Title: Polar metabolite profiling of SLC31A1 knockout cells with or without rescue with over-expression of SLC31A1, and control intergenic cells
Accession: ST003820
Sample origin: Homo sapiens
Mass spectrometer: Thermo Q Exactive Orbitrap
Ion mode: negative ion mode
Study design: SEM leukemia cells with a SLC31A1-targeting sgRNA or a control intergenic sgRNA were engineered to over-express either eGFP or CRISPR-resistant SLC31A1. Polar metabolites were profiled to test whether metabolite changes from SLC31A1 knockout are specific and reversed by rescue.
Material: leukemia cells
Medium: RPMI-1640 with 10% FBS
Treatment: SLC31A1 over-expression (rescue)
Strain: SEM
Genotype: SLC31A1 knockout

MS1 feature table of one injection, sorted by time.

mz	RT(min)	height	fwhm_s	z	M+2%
313.918	17.99	5.4e5	22	-	-
334.913	17.99	4.1e5	10	-	-
227.966	17.99	3.8e5	8	-	-
174.955	17.99	3.7e5	11	-	-
145.984	18.01	3.4e6	29	-	-
164.964	18.01	1.8e6	30	-	-
134.973	18.01	1.5e6	32	-	-
190.944	18.01	6.0e5	27	-	-
228.916	18.01	4.7e5	6	-	-
294.890	18.01	3.4e5	6	-	-
269.958	18.01	3.3e5	14	-	-
203.987	18.04	3.3e5	14	-	-
102.990	18.04	3.2e5	22	-	-
162.967	18.06	8.3e5	13	-	-
82.975	18.06	4.9e5	11	-	-
188.931	18.06	3.1e5	11	-	-
134.047	18.09	1.0e6	68	-	-
116.929	18.09	1.0e6	19	-	-
640.781	18.09	7.2e5	8	1	-
693.763	18.11	6.8e5	8	-	-
673.767	18.11	6.8e5	8	-	-
138.941	18.12	2.2e6	5	-	-
620.785	18.12	7.4e5	8	-	-
946.664	18.12	6.3e5	10	-	-
726.749	18.12	6.1e5	10	-	-
461.838	18.12	6.1e5	5	-	-
746.745	18.12	5.1e5	10	-	-
708.757	18.12	3.5e5	10	-	-
408.855	18.14	2.7e6	8	1	-
567.802	18.14	5.3e5	8	-	-
562.800	18.14	3.4e6	8	1	10
628.771	18.14	3.0e6	7	1	6
355.873	18.14	2.6e6	7	1	-
116.960	18.14	2.2e6	5	-	-
375.869	18.14	2.1e6	8	-	-
840.700	18.14	1.5e6	10	-	-
342.883	18.14	1.1e6	8	-	-
734.736	18.14	9.0e5	8	-	-
668.764	18.14	7.7e5	8	1	22
496.828	18.14	7.2e5	8	-	-
